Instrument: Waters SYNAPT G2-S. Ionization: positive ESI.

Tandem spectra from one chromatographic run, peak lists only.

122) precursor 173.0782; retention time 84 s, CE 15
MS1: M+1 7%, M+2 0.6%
major: 173.0768. moderate: 104.0719 118.0666 128.0498 130.0638 152.1936. minor: 112.9066 125.0733 132.0426 136.9533 147.9925 150.1088 156.1022.

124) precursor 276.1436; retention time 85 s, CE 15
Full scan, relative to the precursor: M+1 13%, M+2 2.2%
major: 201.0480 276.1439. moderate: 115.0401 119.0330 132.9041 144.1013 147.0339 171.0330 173.0552 187.0338 200.1770 202.0439 251.7590 258.0221.

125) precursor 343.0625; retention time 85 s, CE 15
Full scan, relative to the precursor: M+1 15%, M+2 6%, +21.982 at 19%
major: 135.0285 139.9665 189.0453. moderate: 110.9736 115.9690 135.9700 136.0417 152.0600 154.9358 161.9588 193.9655 227.0223 313.0984 343.0645.

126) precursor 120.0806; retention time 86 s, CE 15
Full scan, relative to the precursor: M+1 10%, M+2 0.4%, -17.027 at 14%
major: 103.0540 120.0793. minor: 102.0455 118.0644.

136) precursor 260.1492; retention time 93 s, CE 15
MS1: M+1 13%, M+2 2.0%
major: 114.0662. minor: 113.9408 115.9675 117.9897 129.9728 138.0581 154.8628 155.0067 162.9480 162.9693 180.9336 195.0277 202.0413 220.9242.

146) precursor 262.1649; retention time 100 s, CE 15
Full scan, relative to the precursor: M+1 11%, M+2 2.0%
major: 262.1638. moderate: 148.0631 151.0333. minor: 103.0201 134.0634 134.1798 142.0848 144.1016 156.1134 163.0861 175.8608 176.1036 201.1057 256.9237.

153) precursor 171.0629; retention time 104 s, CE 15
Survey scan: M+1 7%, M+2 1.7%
major: 130.0673 144.0802 159.0693. moderate: 107.0491 115.0525 129.0550 132.0435 140.0632 141.0560 146.0939 152.0685 158.0829 160.0735 169.0791.

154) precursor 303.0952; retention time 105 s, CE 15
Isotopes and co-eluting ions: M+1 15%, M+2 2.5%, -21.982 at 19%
major: 173.0427. moderate: 130.0500. minor: 110.0381 110.0714 130.0674 149.0975 166.0879 191.0405 192.9839 201.9454 201.9506 259.1473 275.6948 285.1273.

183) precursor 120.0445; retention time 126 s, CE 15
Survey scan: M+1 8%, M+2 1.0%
major: 103.0536 103.0574 120.0433.

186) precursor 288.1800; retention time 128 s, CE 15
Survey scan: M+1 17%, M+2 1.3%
major: 107.0489 109.0627 114.9710 144.0807 145.1029 148.0374 149.0580 154.0223 170.1280 197.0641 218.0139 229.0475 241.0719 244.1962.

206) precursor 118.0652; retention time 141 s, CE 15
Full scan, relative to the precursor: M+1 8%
major: 118.0633. moderate: 101.1221 108.8990 113.1065 114.1321 115.0579 115.9317 118.0692.

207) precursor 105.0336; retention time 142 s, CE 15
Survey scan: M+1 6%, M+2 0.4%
major: 105.0328.

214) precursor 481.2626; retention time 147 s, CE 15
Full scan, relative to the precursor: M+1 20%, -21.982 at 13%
major: 481.2619.

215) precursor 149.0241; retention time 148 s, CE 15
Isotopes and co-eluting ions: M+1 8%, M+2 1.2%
major: 105.0719 106.0618 121.0272 133.0766 149.0215. moderate: 128.0508.

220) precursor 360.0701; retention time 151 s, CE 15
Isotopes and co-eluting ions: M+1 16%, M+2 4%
major: 144.0451 185.0726. moderate: 130.0613 131.0507 167.0571 186.0729 186.9752 187.9776 214.9288 230.0360 231.0457 245.0880 249.0742 303.0607.

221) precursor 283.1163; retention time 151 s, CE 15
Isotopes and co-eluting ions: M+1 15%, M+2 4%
major: 173.1088. moderate: 108.0915 147.0832 149.9055 152.0448 163.0045 174.0033 182.0993 184.9932 195.0201 198.0639 198.1007 243.0867 255.0762.

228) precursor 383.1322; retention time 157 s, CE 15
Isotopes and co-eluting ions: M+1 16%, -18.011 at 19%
major: 107.0847 119.0109 130.0635 181.1336 185.0594 203.0038 207.0974 207.1049 209.1154 211.0951 220.1323 228.0027 254.9748 301.0203.

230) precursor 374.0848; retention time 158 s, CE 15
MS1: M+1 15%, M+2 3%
major: 374.0863. moderate: 276.0659 356.0730 357.0818. minor: 102.1327 130.0642 150.0694 158.0557 160.0527 165.9970 172.9968 233.2452 240.0634 262.2594.

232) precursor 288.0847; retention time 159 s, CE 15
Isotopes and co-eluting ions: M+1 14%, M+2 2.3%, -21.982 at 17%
major: 170.0633 288.0845. moderate: 115.0546 121.1008 129.0722 142.0626 148.1104 155.0848 158.0576 167.0730 170.0565 171.0670 184.0768 195.0705.

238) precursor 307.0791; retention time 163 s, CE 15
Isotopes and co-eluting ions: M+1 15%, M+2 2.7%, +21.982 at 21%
major: 147.0122 156.0776 163.0075. moderate: 117.0720 130.0664 141.0533 147.9836. minor: 108.0447 143.0747 148.9876 164.0090 167.0760 207.0614 265.0741.

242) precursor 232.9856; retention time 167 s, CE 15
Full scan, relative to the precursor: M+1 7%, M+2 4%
major: 145.0272 153.0307 159.0849 163.1594 184.0957 213.7656 216.9461 218.1270. moderate: 105.0720 115.1268 133.1022 136.8424 173.1118 178.1138.

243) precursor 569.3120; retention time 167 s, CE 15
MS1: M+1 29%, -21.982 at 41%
major: 569.3134.

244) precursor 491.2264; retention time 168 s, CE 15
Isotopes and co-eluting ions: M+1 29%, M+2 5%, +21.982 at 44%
major: 139.1098 221.1297 222.0409 290.6982 315.0807 315.0886. moderate: 161.0589 181.1040 199.1131 223.1182 236.0236 301.1221 367.1924 415.4294.

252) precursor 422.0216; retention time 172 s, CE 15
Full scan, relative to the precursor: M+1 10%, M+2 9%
major: 170.0590 247.0962. moderate: 143.0366 182.0930 184.0657 219.9799 244.9219 247.0861 247.1306 249.1100 249.1449 250.1498 252.1724 346.1075.

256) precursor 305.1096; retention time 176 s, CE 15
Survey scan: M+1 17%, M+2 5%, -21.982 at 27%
major: 147.0112 147.9841 163.0040 163.0099 180.0721 224.0571. moderate: 112.9866 113.0371 116.9340 149.9758 151.0043 198.0254 225.0649 248.9074.

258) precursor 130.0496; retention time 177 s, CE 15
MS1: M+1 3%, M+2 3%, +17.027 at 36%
major: 129.0670.

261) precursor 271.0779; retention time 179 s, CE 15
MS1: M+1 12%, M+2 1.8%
major: 132.9056 144.0993 165.0706 167.9995 189.0385 191.9418 193.0502 221.0107 271.0751. moderate: 167.0364 188.1501 200.0848 213.0598 226.0888.

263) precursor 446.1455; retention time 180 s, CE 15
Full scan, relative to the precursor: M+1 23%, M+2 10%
major: 149.0974. moderate: 114.9951 139.9583 150.0988 162.1120 178.1334 205.8819 224.0280 224.1114 225.1507 232.9858 307.0567 367.0532 387.1481.

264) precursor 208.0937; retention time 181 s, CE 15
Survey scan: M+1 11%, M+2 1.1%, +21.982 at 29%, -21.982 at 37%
major: 120.0796 130.9770 132.9025 136.9678 148.9556 153.0913 161.1088 181.0689 190.0599 195.0931 198.0872 208.0970. moderate: 132.0442 147.0812.

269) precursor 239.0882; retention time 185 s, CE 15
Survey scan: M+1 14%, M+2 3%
major: 117.0085 133.9135 141.9673 160.0802 169.0463 179.0130 180.0814 183.0606 202.0158 211.0612 213.9731. moderate: 134.9834 194.0867 221.0234.
